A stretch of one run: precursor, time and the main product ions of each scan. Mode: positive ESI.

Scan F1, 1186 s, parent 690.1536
690.1594; 100,
688.1991; 42,
73.0471; 36,
149.0458; 18,
361.0261; 17,
343.0153; 13,
431.0857; 13,
432.0846; 12,
221.0853; 12,
151.0421; 11,
362.0283; 11,
223.0815; 10,
363.0251; 10,
241.0934; 10,
433.0867; 9,
147.0654; 9,
225.0428; 9,
344.0143; 8

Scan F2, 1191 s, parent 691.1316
691.1373; 100,
689.1608; 5,
73.0470; 3,
225.0434; 3,
223.0639; 3,
283.0478; 2,
224.0643; 2,
357.0704; 2,
299.0652; 2,
373.1003; 2,
301.0585; 2,
281.0515; 2,
207.0305; 1

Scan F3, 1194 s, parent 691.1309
691.1374; 100,
689.1617; 3,
357.0656; 3,
299.0641; 3,
301.0624; 2,
283.0472; 2,
223.0638; 2,
73.0473; 2,
282.0509; 2,
224.0636; 2,
225.0435; 2,
374.1018; 2,
207.0332; 2,
356.0717; 2,
358.0654; 2,
372.1021; 2,
281.0504; 1,
300.0617; 1

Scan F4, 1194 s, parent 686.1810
355.0698; 100,
223.0632; 95,
281.0511; 79,
73.0469; 79,
299.0614; 78,
371.1010; 75,
225.0425; 64,
684.2018; 59,
429.0890; 50,
359.0283; 50,
207.0321; 47,
341.0178; 45,
221.0841; 39,
266.9982; 38,
356.0698; 34,
285.0096; 33,
149.0450; 33,
147.0653; 32

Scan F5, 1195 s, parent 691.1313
691.1367; 100,
689.1665; 7,
223.0633; 3,
357.0682; 3,
227.0411; 3,
283.0497; 3,
73.0474; 3,
299.0629; 3,
282.0518; 2,
300.0621; 2,
281.0507; 2

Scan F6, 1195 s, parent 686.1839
73.0470; 100,
223.0630; 89,
355.0699; 86,
299.0615; 79,
225.0424; 76,
684.2019; 73,
281.0503; 68,
359.0291; 61,
221.0839; 56,
341.0178; 54,
429.0891; 54,
149.0446; 50,
371.1011; 49,
285.0094; 46,
207.0316; 45,
147.0653; 37,
266.9979; 34,
239.0945; 32

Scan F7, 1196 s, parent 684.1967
73.0470; 100,
684.2017; 78,
341.0176; 60,
359.0287; 58,
221.0839; 57,
355.0692; 56,
225.0421; 55,
149.0444; 55,
147.0651; 49,
239.0948; 45,
429.0882; 44,
299.0617; 43,
281.0509; 39,
285.0098; 37,
207.0322; 36,
266.9983; 34,
223.0636; 30,
342.0189; 21

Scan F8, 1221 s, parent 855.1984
855.2067; 100,
357.0676; 16,
355.0695; 14,
73.0468; 13,
356.0714; 12,
373.0993; 9,
223.0643; 9,
149.0439; 9,
371.1010; 8,
281.0509; 6,
266.9980; 6,
285.0090; 5

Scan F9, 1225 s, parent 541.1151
541.1201; 100,
283.0501; 3,
301.0570; 2,
149.0439; 2,
147.0652; 2

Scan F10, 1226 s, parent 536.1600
299.0618; 100,
281.0501; 84,
149.0443; 50,
147.0653; 42,
73.0471; 36,
503.1076; 34,
300.0626; 25,
519.1375; 23,
536.1654; 21,
282.0502; 20,
504.1082; 16,
167.0546; 16,
225.0424; 14,
221.0832; 13,
239.0940; 13,
344.9767; 13,
326.9653; 12,
520.1388; 11

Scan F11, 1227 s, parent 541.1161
541.1204; 100,
301.0597; 2,
283.0468; 1,
302.0591; 1,
284.0488; 1,
73.0471; 1,
282.0516; 1,
300.0644; 1,
299.0620; 1,
507.1046; 1,
149.0436; 1,
506.1023; 1,
75.0438; 1,
147.0655; 1,
281.0504; 1,
148.0665; 1

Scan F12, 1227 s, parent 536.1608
281.0505; 100,
299.0615; 92,
149.0446; 49,
147.0652; 42,
503.1073; 33,
73.0470; 24,
536.1653; 22,
300.0621; 22,
519.1384; 21,
282.0516; 20,
504.1082; 16,
167.0555; 14,
326.9662; 14,
283.0476; 13,
344.9776; 12,
221.0838; 11,
415.0367; 11,
225.0423; 10

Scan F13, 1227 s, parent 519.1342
299.0610; 100,
281.0504; 93,
149.0443; 51,
147.0649; 44,
73.0471; 36,
300.0622; 29,
415.0361; 28,
282.0518; 22,
503.1072; 19,
221.0842; 14,
167.0551; 14,
344.9753; 13,
326.9659; 13,
283.0297; 11,
301.0604; 9,
225.0426; 8,
239.0951; 8,
359.0290; 8

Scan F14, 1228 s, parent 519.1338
281.0509; 100,
299.0617; 99,
149.0447; 59,
147.0654; 49,
73.0471; 39,
282.0516; 25,
415.0363; 23,
300.0619; 23,
344.9775; 15,
283.0322; 14,
503.1086; 14,
167.0554; 14,
225.0430; 12,
221.0842; 12,
326.9663; 12,
301.0612; 11,
265.0199; 11,
239.0947; 9

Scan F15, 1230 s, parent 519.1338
281.0506; 100,
299.0615; 89,
149.0444; 56,
147.0651; 50,
73.0469; 44,
282.0517; 22,
415.0361; 21,
300.0624; 20,
503.1071; 16,
326.9655; 13,
344.9763; 13,
167.0551; 13,
221.0839; 13,
283.0480; 11,
225.0422; 11,
265.0194; 11,
207.0320; 8,
223.0632; 8

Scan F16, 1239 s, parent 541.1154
541.1206; 100,
301.0594; 3

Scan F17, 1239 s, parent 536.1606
299.0617; 100,
281.0508; 85,
149.0448; 50,
147.0656; 41,
503.1084; 32,
73.0468; 27,
300.0622; 23,
536.1655; 21,
519.1386; 19,
282.0518; 18,
344.9765; 15,
167.0546; 14,
504.1077; 13,
225.0418; 13,
326.9666; 12,
415.0356; 12,
239.0945; 10,
221.0848; 9

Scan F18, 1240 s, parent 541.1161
541.1199; 100

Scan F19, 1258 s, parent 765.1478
765.1543; 100,
223.0640; 13,
591.5343; 10,
225.0437; 9,
73.0467; 9,
299.0621; 9,
281.0516; 8,
357.0677; 7,
373.0998; 7,
283.0490; 7,
285.0097; 6,
355.0689; 6,
592.5366; 6,
301.0598; 6,
300.0620; 6,
372.1016; 6,
356.0721; 5,
371.1013; 5

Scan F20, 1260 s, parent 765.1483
765.1539; 100,
373.0996; 11,
223.0634; 11,
357.0676; 10,
299.0624; 9,
73.0466; 9,
281.0518; 8,
283.0499; 8,
591.5322; 8,
356.0691; 7,
282.0512; 7,
301.0603; 6,
371.1007; 6,
225.0423; 6,
372.1015; 6,
300.0638; 6,
763.1953; 6,
355.0709; 5

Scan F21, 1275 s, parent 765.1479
765.1541; 100,
591.5313; 21,
592.5375; 10,
223.0619; 8,
283.0482; 6,
73.0469; 6,
224.0644; 5

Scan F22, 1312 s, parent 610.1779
355.0696; 100,
73.0467; 95,
610.1848; 80,
221.0836; 63,
285.0093; 56,
266.9987; 47,
149.0443; 45,
299.0616; 42,
281.0512; 41,
239.0945; 40,
147.0650; 38,
356.0702; 32,
400.9843; 17,
357.0677; 14,
282.0515; 14,
286.0102; 12,
240.0959; 11,
267.9995; 11

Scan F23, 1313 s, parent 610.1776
355.0691; 100,
73.0468; 84,
610.1833; 70,
221.0837; 59,
266.9985; 49,
285.0089; 48,
281.0507; 46,
147.0651; 38,
149.0443; 37,
299.0614; 36,
356.0699; 33,
239.0943; 33,
400.9842; 16,
357.0667; 15,
267.9990; 12,
222.0844; 12,
282.0510; 10,
286.0099; 10

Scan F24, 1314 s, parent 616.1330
616.1385; 100,
614.1824; 50,
357.0674; 28,
73.0469; 27,
359.0660; 24,
358.0675; 19,
223.0815; 18,
268.9963; 14,
287.0056; 12,
301.0614; 11,
283.0481; 10,
151.0415; 9,
284.0495; 8,
149.0448; 8,
241.0924; 8

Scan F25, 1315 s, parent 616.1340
616.1400; 100,
614.1812; 37,
357.0692; 23,
73.0468; 20,
358.0680; 20,
359.0669; 15,
223.0817; 11,
149.0447; 10,
287.0079; 10,
268.9967; 9,
147.0657; 9,
221.0837; 8,
301.0588; 7,
222.0849; 7,
283.0492; 7,
241.0926; 6,
224.0817; 5,
75.0441; 5

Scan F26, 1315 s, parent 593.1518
355.0698; 100,
73.0468; 43,
356.0702; 34,
299.0619; 28,
221.0836; 26,
285.0103; 25,
239.0953; 20,
266.9981; 16,
281.0503; 16,
149.0447; 16,
357.0672; 14,
147.0654; 14,
286.0085; 5,
300.0619; 5,
371.1002; 5,
415.0386; 5,
167.0544; 5,
222.0863; 4

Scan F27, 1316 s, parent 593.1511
355.0695; 100,
73.0469; 60,
221.0839; 32,
356.0701; 32,
285.0094; 31,
266.9985; 27,
299.0618; 24,
149.0445; 23,
239.0947; 21,
281.0509; 21,
147.0654; 18,
357.0679; 14,
286.0090; 7,
400.9837; 6,
371.1008; 6,
167.0555; 6,
282.0519; 5,
344.9768; 5

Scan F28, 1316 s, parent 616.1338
616.1392; 100,
614.1810; 23,
357.0673; 15,
73.0466; 11,
359.0646; 10,
358.0693; 9,
223.0814; 7,
283.0481; 7,
149.0443; 6,
268.9949; 6,
287.0087; 6,
356.0695; 6,
301.0600; 5,
151.0421; 5,
241.0924; 4,
149.0626; 4,
286.0119; 3,
147.0656; 3

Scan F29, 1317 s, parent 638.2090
638.2141; 100

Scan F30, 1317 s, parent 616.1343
616.1389; 100,
614.1793; 20,
357.0684; 14,
358.0670; 10,
73.0469; 10,
359.0659; 9,
223.0817; 6,
268.9967; 6,
287.0069; 5,
301.0594; 5,
75.0437; 5,
149.0441; 5,
283.0490; 4,
221.0831; 4,
149.0615; 3,
241.0925; 3,
147.0647; 3,
151.0431; 3

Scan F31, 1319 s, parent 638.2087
638.2148; 100

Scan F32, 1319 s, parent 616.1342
616.1392; 100,
614.1806; 19,
357.0670; 11,
358.0679; 10,
73.0466; 9,
359.0659; 8,
223.0816; 6,
268.9959; 6,
287.0063; 5,
149.0441; 5,
221.0841; 4,
301.0580; 4,
283.0494; 4,
74.0472; 3,
356.0709; 3,
75.0437; 3,
241.0915; 3,
147.0651; 3

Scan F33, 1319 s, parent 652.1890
355.0698; 100,
356.0704; 33,
73.0465; 25,
221.0831; 18,
285.0102; 18,
266.9980; 18,
357.0685; 16,
239.0946; 13,
281.0518; 12,
299.0598; 11,
147.0651; 11,
149.0448; 7,
371.0997; 7,
593.1567; 6,
286.0122; 5,
240.0947; 5

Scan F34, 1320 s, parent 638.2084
638.2144; 100

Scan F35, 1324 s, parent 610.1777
355.0691; 100,
610.1837; 67,
73.0467; 60,
221.0836; 57,
266.9985; 51,
281.0504; 45,
285.0089; 38,
147.0650; 34,
356.0699; 32,
149.0443; 29,
299.0610; 28,
239.0942; 23,
400.9845; 19,
357.0677; 15,
267.9986; 13,
222.0846; 11,
282.0508; 11,
326.9648; 8

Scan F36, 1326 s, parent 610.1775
355.0693; 100,
610.1835; 66,
73.0468; 60,
221.0838; 54,
266.9986; 51,
281.0505; 44,
285.0091; 36,
147.0651; 34,
356.0702; 33,
299.0612; 28,
149.0443; 27,
239.0943; 23,
400.9852; 18,
357.0674; 15,
267.9989; 11,
282.0515; 11,
222.0849; 10,
286.0097; 8

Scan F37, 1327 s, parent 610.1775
355.0693; 100,
610.1833; 66,
73.0468; 61,
221.0837; 58,
266.9986; 52,
281.0504; 44,
285.0092; 37,
147.0650; 34,
356.0700; 33,
149.0443; 30,
299.0612; 28,
239.0945; 24,
400.9846; 19,
357.0677; 15,
267.9988; 12,
282.0513; 11,
222.0848; 11,
286.0095; 8

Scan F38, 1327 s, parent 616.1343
616.1398; 100,
614.1815; 29,
73.0467; 21,
357.0690; 18,
359.0635; 16,
358.0677; 15,
223.0813; 11,
287.0074; 10,
268.9976; 10,
283.0482; 8,
149.0441; 7,
356.0694; 6,
74.0483; 6,
269.9954; 6,
301.0613; 6,
241.0914; 6,
222.0856; 5,
289.0042; 5

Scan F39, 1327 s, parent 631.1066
631.1122; 100

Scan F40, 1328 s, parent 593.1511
355.0697; 100,
73.0469; 46,
356.0690; 30,
285.0093; 28,
221.0838; 23,
266.9989; 21,
281.0497; 20,
299.0613; 20,
149.0443; 18,
239.0945; 16,
357.0669; 16,
147.0651; 14,
400.9840; 6,
282.0532; 6,
286.0099; 5,
418.9950; 5,
267.9996; 5,
415.0375; 5

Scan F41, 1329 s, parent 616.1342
616.1402; 100,
614.1807; 45,
357.0690; 30,
73.0466; 28,
359.0647; 20,
358.0688; 20,
287.0068; 13,
223.0812; 12,
268.9973; 12,
149.0447; 12,
222.0837; 10,
75.0435; 10,
241.0906; 9,
74.0471; 9,
149.0618; 9,
283.0487; 8,
147.0647; 8,
356.0712; 8

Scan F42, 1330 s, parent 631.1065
631.1136; 100

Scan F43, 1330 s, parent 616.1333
616.1411; 100,
614.1822; 51,
73.0469; 35,
357.0683; 30,
359.0662; 22,
358.0693; 20,
75.0436; 12,
223.0802; 12,
301.0609; 11,
147.0661; 11,
74.0478; 10,
268.9965; 10,
221.0843; 9,
287.0076; 9,
149.0434; 9,
222.0870; 9,
149.0615; 8,
356.0703; 7

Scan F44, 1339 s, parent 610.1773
355.0696; 100,
73.0468; 90,
610.1832; 65,
221.0837; 59,
285.0091; 49,
266.9986; 47,
281.0506; 44,
149.0443; 39,
239.0944; 37,
299.0612; 36,
147.0650; 34,
356.0704; 30,
400.9847; 14,
357.0674; 13,
222.0851; 11,
267.9989; 10,
282.0507; 10,
418.9963; 9

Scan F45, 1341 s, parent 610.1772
355.0690; 100,
73.0467; 92,
610.1826; 66,
221.0834; 56,
285.0091; 53,
266.9984; 48,
281.0504; 42,
149.0442; 40,
147.0649; 38,
239.0943; 37,
299.0613; 37,
356.0699; 30,
357.0678; 14,
400.9853; 14,
286.0091; 12,
267.9984; 11,
222.0838; 10,
300.0624; 10

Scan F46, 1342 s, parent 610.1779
355.0692; 100,
73.0468; 95,
610.1833; 77,
221.0838; 68,
266.9983; 57,
285.0088; 57,
281.0504; 47,
149.0443; 47,
147.0649; 43,
299.0612; 40,
239.0943; 35,
356.0695; 34,
357.0670; 18,
400.9848; 16,
222.0845; 14,
286.0092; 13,
267.9994; 12,
300.0621; 11

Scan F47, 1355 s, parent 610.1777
355.0700; 100,
73.0468; 98,
610.1837; 70,
221.0840; 57,
149.0441; 52,
285.0092; 52,
281.0504; 42,
299.0612; 40,
147.0650; 38,
266.9981; 37,
239.0946; 36,
356.0704; 28,
357.0674; 16,
286.0100; 15,
400.9863; 14,
167.0553; 13,
267.9996; 11,
300.0632; 10

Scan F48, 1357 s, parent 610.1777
355.0692; 100,
73.0467; 93,
610.1834; 77,
221.0836; 55,
285.0093; 52,
149.0446; 44,
266.9987; 44,
239.0945; 44,
299.0617; 43,
281.0501; 35,
356.0703; 34,
147.0653; 33,
400.9852; 14,
167.0553; 13,
357.0686; 13,
222.0844; 13,
282.0513; 11,
225.0428; 10

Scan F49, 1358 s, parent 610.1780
73.0468; 100,
355.0695; 99,
610.1836; 69,
285.0091; 60,
221.0836; 51,
149.0441; 47,
299.0611; 44,
266.9988; 44,
239.0944; 43,
147.0649; 39,
281.0504; 37,
356.0698; 32,
357.0689; 14,
286.0104; 13,
300.0614; 13,
167.0547; 13,
400.9834; 11,
267.9992; 10

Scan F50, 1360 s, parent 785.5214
195.0022; 100,
785.5291; 46,
124.0871; 22,
176.9915; 5

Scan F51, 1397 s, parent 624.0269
622.0283; 100,
540.0064; 11,
477.9894; 7,
393.9699; 6,
558.0181; 5,
475.9928; 5,
413.9763; 4,
331.9549; 4,
624.0330; 4,
455.9850; 4,
125.9917; 3

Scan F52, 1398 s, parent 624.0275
622.0282; 100,
540.0067; 12,
477.9909; 8,
393.9706; 6,
475.9977; 5,
455.9895; 5,
558.0170; 5,
331.9521; 4,
415.9720; 3,
413.9769; 3

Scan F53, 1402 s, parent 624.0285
622.0280; 100,
540.0062; 12,
393.9713; 8,
477.9896; 5,
475.9944; 5,
413.9767; 5,
558.0173; 5,
455.9866; 4,
415.9727; 4,
331.9527; 3,
289.9430; 3

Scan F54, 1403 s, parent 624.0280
622.0285; 100,
540.0063; 12,
477.9884; 7,
558.0159; 5,
393.9698; 5,
413.9777; 4,
331.9529; 4,
475.9905; 3,
455.9870; 3,
289.9431; 3

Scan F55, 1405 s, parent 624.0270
622.0291; 100,
540.0060; 11,
393.9708; 6,
477.9882; 5,
475.9942; 4,
558.0143; 4,
331.9533; 3,
413.9760; 3

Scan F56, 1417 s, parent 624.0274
622.0281; 100,
540.0074; 11,
477.9891; 7,
393.9706; 7,
475.9932; 5,
455.9889; 5

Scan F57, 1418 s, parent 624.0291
622.0284; 100,
540.0071; 11,
455.9868; 6,
477.9885; 5,
393.9693; 5,
413.9797; 4,
331.9518; 4

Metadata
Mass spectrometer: impact
Run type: blank
Data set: Burkholderia trimethoprim LB
